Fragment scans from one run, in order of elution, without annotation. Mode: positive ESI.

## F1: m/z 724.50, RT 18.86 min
{"mz": [184.0749,227.2024,381.1073,701.3801,701.5629,703.2919,704.5492,705.4107,706.3887,708.4891,709.4213,712.3729,713.4008,713.5072,714.4504,716.5140,717.4923,717.5622,718.5372,719.3960,720.4153,720.5579,721.4073,722.4059,722.5389], "ab": [1.00,0.62,0.14,0.22,0.27,0.12,0.11,0.12,0.10,0.23,0.28,0.10,0.10,0.11,0.18,0.29,0.19,0.23,0.13,0.86,0.28,0.15,0.17,0.15,0.16]}

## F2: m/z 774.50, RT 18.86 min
{"mz": [184.0743,185.0770,227.2017,421.2337,437.2095,737.4482,738.4687,739.4694,752.5190,755.5012,756.5080,758.2228,758.5709,759.2275,759.5728,760.2087,760.5817,761.5820,762.5838,763.4238,764.4225,765.4435,766.4645,766.5693,768.6010,769.4894,770.5034,771.5274], "ab": [0.45,0.04,0.07,0.03,0.07,0.05,0.02,0.02,0.03,0.02,0.03,0.03,1.00,0.02,0.51,0.03,0.32,0.13,0.04,0.20,0.08,0.04,0.02,0.03,0.03,0.04,0.05,0.03]}

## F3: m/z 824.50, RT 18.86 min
{"mz": [184.0719,227.2019,399.2490,421.2286,437.2048,439.2076,761.4512,803.3579,804.5408,806.5477,807.4513,808.4536,808.5884,809.4504,809.5837,810.4422,810.5935,811.3737,811.6007,813.5333,814.5256,816.5787,817.4760,817.5935,818.5859,820.5307,821.5371,822.5402], "ab": [0.24,0.12,0.12,0.16,0.28,0.08,0.07,0.15,0.18,0.23,1.00,0.50,0.16,0.27,0.11,0.07,0.32,0.07,0.27,0.14,0.08,0.11,0.07,0.09,0.06,0.27,0.19,0.42]}

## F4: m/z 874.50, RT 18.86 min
{"mz": [227.1962,542.5127,600.4571,662.4243,678.4147,747.1129,796.5263,851.4749,852.4791,853.4792,854.4758,854.5477,855.5001,856.5430,857.5402,858.4833,859.4639,859.5530,860.5883,861.4728,862.4944,862.5912,863.3759,869.5540,871.6574,872.4081,872.4776,872.5883], "ab": [0.07,0.03,0.03,0.05,0.05,0.03,0.04,1.00,0.49,0.19,0.12,0.07,0.04,0.06,0.05,0.05,0.06,0.05,0.08,0.08,0.04,0.04,0.03,0.04,0.04,0.04,0.04,0.04]}

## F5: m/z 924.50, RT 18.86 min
{"mz": [437.2021,627.5391,638.4152,694.3867,754.3104,770.3085,796.5165,824.2959,852.3528,866.2567,900.5328,901.5590,902.4841,902.6174,903.6034,905.5667,906.2199,906.3687,907.5383,907.6489,908.2802,911.6398,912.8043,918.6025,918.6642,919.6129,920.6091,922.6304], "ab": [0.18,0.19,0.15,0.17,0.19,0.18,0.16,0.17,0.16,0.14,0.15,0.37,0.24,0.14,0.19,0.22,0.14,0.22,0.18,0.14,0.15,0.20,0.14,0.77,0.18,0.45,0.14,1.00]}

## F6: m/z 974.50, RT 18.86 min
{"mz": [437.2051,530.5599,676.4257,678.3982,768.3217,902.1815,918.1440,934.1419,951.7344,952.8016,954.3308,954.6993,957.2973,957.5289,958.1832,960.1160,961.5225,962.1425,962.6490,963.6238,964.6827,966.6526,967.6844,968.4453,969.4510,970.9564,971.6361,972.6431], "ab": [0.22,0.30,0.37,0.28,0.24,0.31,0.33,0.21,0.27,0.21,0.23,0.27,0.39,0.29,0.67,0.39,0.25,0.21,0.50,0.43,0.44,1.00,0.25,0.28,0.35,0.32,0.25,0.39]}

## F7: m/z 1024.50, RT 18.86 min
{"mz": [546.3483,796.5448,942.1391,960.1526,1001.6061,1003.4976,1004.9476,1006.0850,1006.6746,1008.1414,1008.6611,1009.4742,1010.5619,1010.6337,1010.6940,1011.5996,1011.7459,1013.4626,1014.4216,1015.3246,1015.4873,1015.6963,1016.8237,1018.6265,1018.6888,1020.5301,1022.9011,1022.9528], "ab": [0.57,0.69,0.96,0.54,0.99,0.44,0.55,1.00,0.56,0.66,0.61,0.55,0.67,0.67,0.55,0.67,0.44,0.44,0.61,0.67,0.89,1.00,0.89,0.67,0.61,0.51,0.45,0.51]}

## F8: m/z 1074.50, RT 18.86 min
{"mz": [738.4454,796.2620,796.5012,797.5503,862.2103,940.2288,1017.3912,1017.6930,1046.0723,1050.6348,1052.4170,1052.7148,1054.8733,1055.4800,1057.4910,1057.7698,1059.4979,1059.6864,1060.5493,1063.6251,1064.5511,1067.5298,1068.5774,1068.8129,1069.1545,1070.0321,1071.6392,1072.6669], "ab": [0.29,0.30,0.38,0.46,0.31,0.54,0.51,0.34,0.35,0.91,0.69,0.61,1.00,0.48,0.52,0.61,0.35,0.61,0.84,0.52,0.35,0.44,0.70,0.35,0.61,0.35,0.70,0.35]}

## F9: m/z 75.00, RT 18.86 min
{"mz": [51.0220,52.9995,53.0380,53.9991,56.0533,57.0341,58.0479,58.0643,59.0482,60.0508,60.0807,61.0354,65.0345,67.0546,69.0439,70.0631,72.0431,72.0816,73.0624], "ab": [0.04,0.17,0.06,0.04,0.03,0.03,0.03,0.03,1.00,0.04,0.06,0.08,0.02,0.03,0.21,0.09,0.03,0.09,0.02]}

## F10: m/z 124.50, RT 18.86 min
{"mz": [53.0373,58.0287,58.0646,59.0479,59.0717,61.0325,61.0640,65.0359,67.0516,70.0650,72.0798,73.0637,77.0377,78.0385,80.0232,91.0512,93.0314,93.0538,100.0743,109.0756,114.0912,115.0497,117.0657,118.0851,119.0849,120.0792,121.0268,122.0930], "ab": [0.03,0.05,0.34,0.30,0.13,0.06,0.03,0.11,0.04,0.04,0.11,0.12,0.07,0.04,0.04,0.06,0.03,0.05,0.03,0.04,0.08,0.06,0.05,1.00,0.09,0.06,0.18,0.10]}

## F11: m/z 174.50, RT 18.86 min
{"mz": [77.0408,79.0559,91.0550,93.0678,102.0923,105.0352,105.0710,106.0711,107.0510,107.0838,112.8956,115.0552,118.0838,133.0614,134.0994,135.0464,135.1091,149.0254,152.1419,157.0972,158.1013,158.1550,159.0871,162.1143,163.0409,163.0740,163.1231,170.0946], "ab": [0.24,0.10,0.10,0.19,0.12,0.24,0.11,0.10,0.16,0.09,0.10,0.12,0.09,0.13,0.09,0.31,0.12,0.33,0.09,0.10,0.22,1.00,0.12,0.15,0.11,0.21,0.11,0.10]}

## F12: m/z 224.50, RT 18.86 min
{"mz": [57.0700,73.0644,77.0392,91.0560,93.0707,95.0840,117.0628,119.0858,129.0715,131.0883,141.0013,145.1028,149.0245,151.1139,159.0667,161.0968,165.0555,175.1481,177.0536,205.1601,206.1628,209.1587,212.0674,214.0928,217.1094,219.1759,220.1815,222.1146], "ab": [0.13,0.13,0.14,0.17,0.12,0.12,0.14,0.12,0.18,0.15,0.19,0.20,1.00,0.15,0.17,0.29,0.19,0.15,0.16,0.86,0.19,0.15,0.15,0.20,0.30,0.21,0.34,0.13]}

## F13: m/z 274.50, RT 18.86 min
{"mz": [57.0700,81.0692,119.0845,121.0278,135.1136,149.0226,150.0266,161.0949,201.0467,205.0868,235.1647,251.1982,253.2169,256.3014,265.1774,270.2814,270.3146], "ab": [0.05,0.03,0.02,0.04,0.02,1.00,0.13,0.04,0.04,0.06,0.04,0.02,0.03,0.10,0.02,0.02,0.04]}

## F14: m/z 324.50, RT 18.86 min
{"mz": [58.0644,81.0693,91.0532,98.9828,105.0337,111.1164,112.8953,113.0609,114.8930,119.0847,131.0795,133.0918,147.0801,159.1209,163.0763,164.0803,197.9290,240.2677,275.1960,279.2338,295.2495,304.2993,307.2538,313.2456,317.1169,319.2870,320.2974,321.1653], "ab": [0.06,0.05,0.17,0.07,0.30,0.05,0.13,0.07,0.05,0.10,0.09,0.08,0.26,0.06,1.00,0.16,0.07,0.06,0.06,0.08,0.05,0.45,0.06,0.15,0.09,0.05,0.05,0.07]}

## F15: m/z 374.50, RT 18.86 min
{"mz": [57.0693,101.0943,105.0332,143.0109,147.0794,149.0237,163.0750,164.0775,167.0337,199.0730,200.0784,225.0939,257.0730,281.2484,299.1624,300.1652,301.2552,303.2351,305.2481,329.2474,333.2810,341.2739,343.1558,347.2586,355.2843,359.2896,365.1377,371.3211], "ab": [0.06,0.08,0.12,0.05,0.04,0.11,1.00,0.21,0.04,0.54,0.04,0.04,0.09,0.05,0.77,0.14,0.05,0.04,0.07,0.16,0.04,0.04,0.08,0.15,0.10,0.04,0.23,0.04]}

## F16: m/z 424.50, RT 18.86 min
{"mz": [149.0217,185.1190,199.0725,227.1983,299.1619,300.1677,377.3068,385.3113,387.3211,391.2870,399.2493,400.2507,400.3431,401.2545,401.3363,403.2212,403.3156,408.2875,409.1843,409.2857,410.3036,411.2508,412.2512,413.2584,417.3095,419.3164,421.2320,422.2300], "ab": [0.12,0.15,0.29,0.20,0.48,0.18,0.12,0.19,0.15,0.15,1.00,0.52,0.71,0.32,0.26,0.33,0.17,0.13,0.12,0.16,0.12,0.42,0.21,0.12,0.18,0.20,0.69,0.16]}

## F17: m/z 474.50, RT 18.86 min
{"mz": [59.0607,104.1075,147.0667,184.0745,227.2028,341.0190,399.2847,401.2965,419.3174,429.0892,431.3236,437.3292,445.1191,445.3288,446.1256,447.3430,451.2602,453.3151,455.3393,457.2961,459.3084,461.3241,462.3251,463.3394,464.3275,465.2776,465.3498,471.3277], "ab": [0.58,0.55,0.46,0.93,0.80,0.62,0.37,0.40,0.48,0.55,0.49,0.37,0.92,0.74,0.44,0.49,0.51,0.48,0.45,0.78,0.86,1.00,0.48,0.59,0.36,0.49,0.36,0.48]}

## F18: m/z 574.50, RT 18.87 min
{"mz": [517.3841,545.3100,550.6323,551.3905,553.3339,553.4227,554.3373,555.3953,557.3718,557.4510,559.3856,559.4669,560.3154,560.4622,561.3082,561.4899,562.3104,563.3337,564.4257,565.3395,565.4283,566.3986,566.4489,568.3757,569.3218,570.3231,571.3287,572.3527], "ab": [0.11,0.12,0.13,0.17,0.36,0.11,0.16,0.17,0.13,0.14,0.15,0.31,0.21,0.17,0.16,0.26,0.16,0.21,0.26,0.15,0.13,0.18,0.16,0.18,1.00,0.35,0.40,0.17]}

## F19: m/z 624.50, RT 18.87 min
{"mz": [221.0852,281.0537,355.0717,356.0723,357.0678,429.3358,447.3486,600.4341,603.3898,604.3806,605.3484,607.3841,609.3861,610.1870,610.4387,611.1849,611.4278,612.1873,613.1831,615.4387,616.1884,616.4500,617.4598,619.3884,619.4911,620.4424,621.3562,621.4233], "ab": [0.23,0.16,0.78,0.24,0.13,0.18,0.13,0.13,0.23,0.15,0.19,0.21,0.16,1.00,0.14,0.66,0.15,0.54,0.15,0.67,0.20,0.14,0.28,0.20,0.36,0.33,0.14,0.22]}

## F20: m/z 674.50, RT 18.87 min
{"mz": [184.0748,227.2033,341.0185,355.0732,429.0903,593.2073,600.4796,607.3832,616.1703,621.4120,650.2905,652.4111,653.3002,653.4021,654.4439,655.4479,657.3512,659.3439,660.3961,661.3384,663.3221,663.4561,664.4711,666.4165,667.2771,669.3925,670.4208,672.3325], "ab": [1.00,0.63,0.50,0.34,0.46,0.24,0.22,0.22,0.54,0.23,0.23,0.61,0.24,0.21,0.68,0.26,0.35,0.32,0.27,0.22,0.31,0.36,0.49,0.22,0.23,0.24,0.28,0.30]}

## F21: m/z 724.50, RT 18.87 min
{"mz": [184.0738,227.2009,381.1120,644.5105,701.2700,701.3975,701.5606,702.5625,703.4100,703.5626,704.3278,707.3906,708.4889,709.4221,711.3514,712.3790,712.5593,713.3997,714.3069,716.4919,717.2618,717.5616,718.5536,719.3878,720.3946,721.4037,721.5869,722.5208], "ab": [0.84,0.60,0.23,0.14,0.14,0.13,0.18,0.12,0.13,0.13,0.12,0.23,0.44,0.13,0.21,0.12,0.12,0.12,0.12,0.26,0.11,0.24,0.23,1.00,0.26,0.18,0.13,0.12]}

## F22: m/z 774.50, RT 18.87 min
{"mz": [184.0737,185.0790,227.2005,421.2269,437.2071,688.5320,737.4457,756.5061,758.2150,758.5702,759.2304,759.5723,760.2307,760.5828,761.5879,762.5891,763.4233,764.4322,765.4235,766.5731,768.5904,769.4964,770.5045,771.5266], "ab": [0.45,0.05,0.04,0.02,0.04,0.02,0.03,0.03,0.03,1.00,0.03,0.56,0.03,0.30,0.13,0.04,0.24,0.12,0.05,0.04,0.04,0.04,0.03,0.04]}

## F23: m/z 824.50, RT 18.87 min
{"mz": [184.0724,227.1999,399.2499,421.2261,437.2029,438.2053,564.4943,800.5522,804.5237,805.5447,806.5708,807.4501,808.4498,808.5820,809.4547,809.5638,810.4595,810.5937,811.6035,813.5103,816.5693,817.4677,817.5849,818.5782,820.5166,821.5431,822.3627,822.5378], "ab": [0.24,0.10,0.10,0.12,0.37,0.12,0.06,0.06,0.10,0.10,0.16,1.00,0.37,0.29,0.19,0.11,0.07,0.34,0.20,0.10,0.12,0.07,0.06,0.08,0.25,0.17,0.07,0.35]}

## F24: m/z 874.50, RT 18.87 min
{"mz": [227.1991,437.2014,530.5693,544.5080,673.4576,676.4064,716.3945,796.5282,797.5320,851.4685,852.4726,853.4757,854.4879,854.5344,857.5733,858.4866,858.5706,859.5950,860.4295,860.5436,861.5811,862.4813,862.5920,863.5223,865.5504,869.4853,870.3267,871.4019], "ab": [0.06,0.06,0.05,0.05,0.05,0.06,0.05,0.08,0.05,1.00,0.51,0.20,0.10,0.06,0.06,0.05,0.08,0.05,0.07,0.05,0.06,0.07,0.07,0.05,0.04,0.12,0.04,0.06]}

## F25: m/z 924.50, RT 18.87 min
{"mz": [112.8962,359.2743,437.2042,586.3515,690.3867,692.3737,694.3569,752.3080,754.3498,766.2781,770.3262,796.5115,798.5170,808.2798,839.3607,866.2860,900.5342,902.5182,904.4948,907.2519,909.5829,910.4309,916.6171,918.6151,919.6038,920.5967,922.5094,922.6173], "ab": [0.17,0.16,0.16,0.15,0.18,0.15,0.17,0.25,0.19,0.18,0.15,0.29,0.16,0.15,0.18,0.20,0.39,0.14,0.39,0.17,0.14,0.29,0.17,1.00,0.94,0.17,0.14,0.92]}

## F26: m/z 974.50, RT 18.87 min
{"mz": [112.8953,114.8930,336.6864,558.4490,560.4665,676.4029,796.5833,808.3117,914.1730,934.4637,951.5819,955.3350,957.5800,958.1656,958.5153,960.1565,961.5433,962.6400,963.5036,965.4973,966.1494,966.4949,966.6407,967.6458,968.7032,968.8087,969.4242,970.1354], "ab": [0.49,0.27,0.29,0.33,0.33,0.68,0.34,0.26,0.42,0.24,0.28,0.25,0.25,0.31,0.25,0.68,0.31,0.99,0.25,0.31,0.56,0.25,1.00,0.75,0.25,0.25,0.25,0.47]}

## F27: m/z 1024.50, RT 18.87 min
{"mz": [546.3383,797.5338,822.5319,940.2401,962.1459,965.0848,995.3975,1001.5779,1002.6553,1003.6304,1003.8809,1004.5558,1005.5775,1006.5290,1006.6539,1007.1230,1008.6466,1008.8268,1010.6769,1010.9450,1012.4813,1013.0565,1013.5030,1013.7128,1015.4852,1016.4645,1018.6107,1022.6564], "ab": [0.57,0.79,0.60,0.54,0.49,0.43,0.44,0.89,0.44,0.90,1.00,0.44,0.89,0.44,0.89,0.44,1.00,0.44,0.67,0.56,0.67,0.45,0.51,0.45,0.56,0.89,0.56,0.90]}

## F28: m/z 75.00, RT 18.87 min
{"mz": [53.0021,53.0380,56.0498,59.0495,60.0466,60.0806,61.0339,68.0514,69.0438,72.0439], "ab": [0.09,0.03,0.05,1.00,0.05,0.05,0.11,0.05,0.20,0.03]}

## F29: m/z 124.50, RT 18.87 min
{"mz": [55.0530,58.0307,58.0656,59.0498,59.0729,60.0444,65.0386,72.0813,73.0662,77.0391,79.0549,80.0507,81.0315,89.0595,91.0528,93.0325,93.0588,107.0635,108.0782,110.0615,114.0933,117.0717,118.0872,119.0341,119.0876,120.0769,121.0275,122.0938], "ab": [0.07,0.08,0.88,0.49,0.29,0.09,0.25,0.15,0.20,0.15,0.13,0.08,0.06,0.06,0.18,0.06,0.09,0.08,0.09,0.06,0.17,0.07,1.00,0.07,0.16,0.09,0.18,0.25]}

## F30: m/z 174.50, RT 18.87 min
{"mz": [73.0644,77.0404,91.0545,102.0923,103.0437,105.0331,105.0706,107.0516,117.0668,120.0842,129.0656,131.0858,132.0832,133.0653,135.0439,135.1027,149.0255,150.0297,152.1465,158.0975,158.1545,159.0625,159.1561,161.0985,162.1161,163.0403,163.1270,164.1431], "ab": [0.08,0.18,0.09,0.10,0.11,0.25,0.11,0.12,0.08,0.08,0.08,0.09,0.08,0.11,0.27,0.13,0.49,0.08,0.10,0.14,1.00,0.10,0.14,0.08,0.23,0.10,0.12,0.13]}

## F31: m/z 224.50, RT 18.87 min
{"mz": [55.0548,59.0500,73.0655,77.0384,91.0543,93.0707,111.1177,121.0280,134.0651,141.0003,145.1011,147.1161,149.0237,155.0712,159.0666,161.0996,162.1051,165.0564,173.0830,189.1279,203.1054,203.1437,205.1602,214.0907,215.1323,217.1062,219.1746,220.1865], "ab": [0.14,0.14,0.21,0.17,0.15,0.24,0.14,0.15,0.14,0.17,0.16,0.16,1.00,0.24,0.36,0.22,0.15,0.19,0.17,0.16,0.15,0.19,0.82,0.16,0.15,0.35,0.30,0.40]}

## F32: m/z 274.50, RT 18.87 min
{"mz": [57.0688,121.0256,133.0939,149.0218,150.0260,161.0940,195.1146,201.0464,205.0859,221.1138,235.1692,249.1863,251.1973,253.1662,253.2151,254.2282,256.2977,257.3045,269.2048,270.2821,270.3157,271.2740], "ab": [0.04,0.03,0.02,1.00,0.11,0.06,0.02,0.04,0.09,0.02,0.02,0.02,0.03,0.02,0.03,0.03,0.18,0.03,0.02,0.04,0.03,0.03]}

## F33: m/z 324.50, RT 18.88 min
{"mz": [91.0544,105.0333,112.8960,113.0610,114.8937,131.0756,147.0807,163.0753,164.0784,197.9220,223.0670,240.2732,259.1248,277.2264,301.1438,304.2508,304.3005,305.3050,306.2398,307.2507,311.2574,313.2378,314.3417,315.1861,315.2223,317.1177,317.2104,321.2374], "ab": [0.17,0.21,0.08,0.06,0.07,0.07,0.22,1.00,0.14,0.06,0.05,0.13,0.06,0.06,0.09,0.08,0.36,0.09,0.05,0.06,0.05,0.14,0.06,0.06,0.07,0.07,0.06,0.06]}

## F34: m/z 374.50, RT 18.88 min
{"mz": [55.0535,57.0691,83.0849,85.0270,98.9812,101.0946,105.0318,112.8938,124.9923,129.0542,147.0758,149.0235,163.0746,164.0773,199.0723,257.0699,299.1617,300.1601,301.2536,329.2418,341.2570,343.1582,347.2556,351.1882,355.2827,365.1343,366.1372,366.2770], "ab": [0.04,0.09,0.05,0.07,0.04,0.09,0.17,0.05,0.04,0.04,0.05,0.14,1.00,0.16,0.37,0.08,0.50,0.07,0.04,0.09,0.04,0.04,0.07,0.05,0.09,0.17,0.04,0.04]}

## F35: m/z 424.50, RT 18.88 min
{"mz": [59.0602,85.0284,112.8957,173.1203,185.1166,199.0730,227.2003,299.1631,300.1644,377.3091,383.2751,385.3123,391.2819,392.2863,399.2500,400.2506,400.3429,401.2612,401.3409,403.2296,403.3217,404.2319,407.3085,409.2951,411.2502,416.2672,419.3227,421.2339], "ab": [0.09,0.15,0.16,0.09,0.10,0.26,0.19,0.22,0.13,0.13,0.12,0.09,0.12,0.10,1.00,0.59,0.67,0.19,0.39,0.18,0.12,0.11,0.17,0.27,0.27,0.13,0.11,0.50]}

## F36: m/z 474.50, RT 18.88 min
{"mz": [104.1067,184.0742,207.0307,221.0835,227.2004,249.1797,341.0136,342.0156,401.3028,417.2969,419.3103,427.3155,429.0878,437.3302,443.3108,445.1186,445.3291,446.1241,447.3395,451.2883,457.2955,459.3129,460.3007,461.3201,462.3201,463.3356,465.3540,471.3237], "ab": [0.28,0.63,0.26,0.37,0.55,0.27,0.77,0.28,0.41,0.35,0.27,0.31,0.46,0.38,0.27,1.00,0.45,0.28,0.39,0.32,0.75,0.37,0.28,0.42,0.39,0.68,0.33,0.33]}

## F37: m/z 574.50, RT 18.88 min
{"mz": [279.2329,515.3754,533.3759,535.3974,550.3747,551.3817,553.3336,553.3926,554.3281,555.3508,556.3269,557.4452,559.2972,559.4753,560.3121,561.3111,561.4911,562.3378,562.4505,563.3400,564.2802,564.3478,564.4356,565.3379,568.3868,569.3203,570.3386,571.3401], "ab": [0.30,0.27,0.27,0.21,0.25,0.30,0.63,0.35,0.27,0.21,0.23,0.36,0.26,0.39,0.30,0.41,0.42,0.39,0.36,0.37,0.22,0.20,0.30,0.20,0.22,1.00,0.63,0.52]}

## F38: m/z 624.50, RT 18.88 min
{"mz": [281.0470,355.0665,356.0703,357.0604,429.3315,556.4423,601.4012,602.3627,603.4081,605.3432,607.3486,609.3893,610.1821,610.4052,611.1853,611.4260,612.1714,613.1763,613.4113,615.4313,616.1769,616.4362,617.4542,618.3807,619.4219,619.4780,620.4347,621.4077], "ab": [0.13,0.43,0.17,0.14,0.15,0.13,0.15,0.14,0.12,0.16,0.21,0.12,1.00,0.16,0.49,0.17,0.46,0.22,0.23,0.30,0.14,0.28,0.19,0.13,0.13,0.22,0.35,0.37]}

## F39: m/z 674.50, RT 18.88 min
{"mz": [184.0746,221.0868,227.2027,228.2033,341.0161,342.0256,355.0681,429.0858,430.0902,577.2601,600.4708,637.4282,652.3970,653.3967,654.3009,654.4326,655.3652,657.3925,661.3420,662.3658,664.3909,664.4626,665.4347,666.3521,666.4371,668.4324,669.4012,672.5292], "ab": [1.00,0.29,1.00,0.26,0.37,0.28,0.28,0.61,0.34,0.25,0.23,0.22,0.26,0.24,0.26,0.78,0.28,0.43,0.46,0.43,0.27,0.55,0.63,0.21,0.24,0.23,0.34,0.22]}

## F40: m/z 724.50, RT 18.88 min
{"mz": [184.0718,227.1996,228.2025,381.1072,437.2025,586.3505,701.3163,701.5618,702.5347,703.5449,705.4739,707.5018,708.4949,709.4759,711.3493,715.3417,715.4385,716.4973,717.4810,717.5461,718.5473,719.3878,720.3932,720.4513,720.5767,721.3413,721.3999,721.5844], "ab": [0.84,0.60,0.11,0.20,0.09,0.10,0.14,0.26,0.10,0.11,0.15,0.19,0.21,0.09,0.12,0.11,0.15,0.25,0.15,0.18,0.22,1.00,0.41,0.11,0.10,0.09,0.21,0.16]}

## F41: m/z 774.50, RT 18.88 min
{"mz": [184.0711,185.0746,227.1978,421.2292,437.1994,737.4507,738.4518,752.5007,753.3395,758.2191,758.4763,758.5643,759.5689,760.2144,760.5024,760.5770,761.2016,761.5784,762.5867,763.4185,764.4268,765.4141,766.5587,767.5433,769.4879,770.4986,771.5025], "ab": [0.52,0.06,0.06,0.03,0.05,0.04,0.03,0.03,0.02,0.04,0.02,1.00,0.49,0.03,0.02,0.32,0.02,0.17,0.04,0.21,0.12,0.04,0.05,0.03,0.03,0.05,0.02]}

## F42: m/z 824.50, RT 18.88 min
{"mz": [184.0748,227.2000,399.2501,421.2380,437.2057,564.5040,785.5062,804.5392,805.5580,806.5775,807.4501,807.5570,808.4599,808.5791,809.1925,809.4449,809.5856,810.4634,810.5952,811.6107,812.6029,814.4134,814.5784,816.5755,818.5831,820.5336,821.5443,822.5371], "ab": [0.28,0.16,0.21,0.11,0.32,0.07,0.07,0.10,0.10,0.22,1.00,0.12,0.55,0.32,0.09,0.22,0.23,0.11,0.57,0.31,0.11,0.07,0.09,0.13,0.11,0.28,0.14,0.55]}

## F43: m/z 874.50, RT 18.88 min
{"mz": [227.1995,437.2121,484.5661,604.4662,676.3925,776.5644,851.4177,851.4821,852.4924,853.4882,854.5018,855.5018,856.5011,856.5569,857.5462,860.4447,861.4894,861.5530,862.5938,863.4259,864.5012,865.4978,867.5633,870.4139,871.4773,872.2678,872.5427,872.9659], "ab": [0.08,0.08,0.06,0.06,0.05,0.10,0.10,1.00,0.58,0.27,0.14,0.10,0.07,0.10,0.08,0.07,0.16,0.06,0.05,0.05,0.11,0.06,0.06,0.09,0.06,0.06,0.09,0.06]}

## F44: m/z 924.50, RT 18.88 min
{"mz": [227.2027,602.4719,627.5305,638.3988,674.3786,676.3935,692.4051,696.3596,812.2874,852.2710,888.2409,900.5621,901.5290,902.5993,903.5919,905.4553,905.5967,906.2314,906.6097,907.3918,910.4194,911.6167,915.5228,917.3312,918.5987,919.5685,920.6077,922.6283], "ab": [0.17,0.20,0.19,0.20,0.18,0.14,0.15,0.17,0.21,0.15,0.17,0.19,0.19,0.24,0.27,0.14,0.29,0.16,0.18,0.30,0.44,0.17,0.27,0.18,0.56,0.54,0.25,1.00]}

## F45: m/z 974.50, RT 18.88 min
{"mz": [678.3973,694.3679,696.3726,748.3587,822.5375,844.2280,898.2566,902.1821,952.5106,952.9925,958.1332,958.9438,959.4950,959.5721,960.8646,961.4847,962.1477,963.6025,966.1592,966.4453,966.6508,967.6249,969.3802,970.4490,970.6689,971.5135,971.6284,972.5927], "ab": [0.32,0.71,0.65,0.34,0.63,0.66,0.56,0.41,0.45,0.51,0.42,0.64,0.48,1.00,0.38,0.42,0.48,0.74,0.39,0.32,0.78,0.58,0.32,0.39,0.39,0.68,0.45,0.77]}

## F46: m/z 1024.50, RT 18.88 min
{"mz": [437.2069,532.3241,534.3171,797.5526,948.1639,958.1430,960.1337,964.1769,976.1235,1004.9626,1005.5242,1006.1230,1007.7128,1008.5442,1008.6922,1010.6882,1011.6681,1012.4857,1012.7266,1013.3981,1014.7968,1015.6444,1016.4822,1018.2908,1018.4440,1018.6257,1018.7550,1019.3470], "ab": [0.51,0.42,0.47,0.61,0.37,0.45,0.82,0.60,0.45,0.69,0.46,0.46,0.92,0.38,0.38,1.00,0.38,0.77,0.69,0.38,0.61,0.35,0.73,0.46,0.77,0.35,0.38,0.73]}

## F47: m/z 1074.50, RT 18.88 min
{"mz": [747.4284,940.1708,962.1783,1051.7528,1051.8204,1053.4347,1053.5702,1054.5652,1054.7578,1055.4576,1057.3921,1058.5128,1059.5193,1059.6526,1061.5704,1063.6926,1064.7496,1065.7510,1067.6019,1067.6560,1068.0542,1068.6035,1069.6035,1069.7626,1071.4260,1071.6273,1072.0764,1072.6930], "ab": [0.31,0.62,0.30,0.34,0.32,0.21,0.42,0.66,0.99,0.21,0.21,0.26,0.31,0.21,0.42,0.21,0.21,0.24,0.43,0.26,0.21,0.42,0.42,0.21,0.26,0.32,0.24,1.00]}

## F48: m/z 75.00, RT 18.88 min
{"mz": [53.0013,53.0371,54.0371,56.0502,58.8636,59.0488,60.0482,60.0623,60.0823,61.0272,61.0395,65.0356,67.9938,69.0448,70.0671,72.0795], "ab": [0.09,0.05,0.03,0.06,0.02,1.00,0.05,0.03,0.06,0.04,0.05,0.04,0.05,0.18,0.02,0.05]}

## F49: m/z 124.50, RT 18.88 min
{"mz": [55.0550,58.0663,59.0499,59.0742,60.0506,65.0389,67.0447,72.0815,73.0651,77.0385,79.0547,81.0646,86.0925,91.0548,93.0535,94.0685,95.0473,106.0660,108.0844,109.0139,114.0892,115.0864,118.0883,119.0851,120.0827,121.0321,121.0890,122.0998], "ab": [0.05,0.59,0.39,0.22,0.08,0.26,0.05,0.10,0.13,0.16,0.16,0.05,0.05,0.10,0.04,0.13,0.06,0.06,0.05,0.08,0.08,0.06,1.00,0.09,0.07,0.12,0.10,0.08]}

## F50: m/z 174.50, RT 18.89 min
{"mz": [73.0646,77.0397,91.0531,102.0934,105.0342,105.0711,107.0503,114.8939,115.0567,117.0611,119.0551,121.0288,133.0623,135.0437,135.1049,149.0231,150.0286,150.1281,151.1180,152.0646,152.1435,158.0973,158.1543,161.1004,162.1114,163.0739,171.1529,172.1025], "ab": [0.10,0.15,0.08,0.08,0.10,0.07,0.15,0.08,0.16,0.08,0.09,0.08,0.12,0.25,0.17,0.36,0.10,0.10,0.08,0.11,0.08,0.11,1.00,0.12,0.19,0.13,0.15,0.12]}

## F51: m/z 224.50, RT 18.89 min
{"mz": [57.0704,69.0713,73.0654,77.0398,79.0541,91.0538,93.0723,95.0851,119.0833,129.0719,133.1008,145.0981,149.0252,157.1009,158.0299,159.0674,161.0957,163.0802,165.0581,177.1280,205.0889,205.1600,207.1743,209.1581,217.1093,220.1833,221.1543,222.1179], "ab": [0.13,0.14,0.15,0.21,0.14,0.22,0.17,0.16,0.15,0.15,0.18,0.14,1.00,0.13,0.13,0.23,0.17,0.13,0.19,0.17,0.18,0.86,0.19,0.13,0.27,0.17,0.15,0.21]}

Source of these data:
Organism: Homo sapiens
MS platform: TripleTOF 5600+
Run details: method: SWATH positive mode; material: serum; clinical group: NASH without carcinoma
Dataset: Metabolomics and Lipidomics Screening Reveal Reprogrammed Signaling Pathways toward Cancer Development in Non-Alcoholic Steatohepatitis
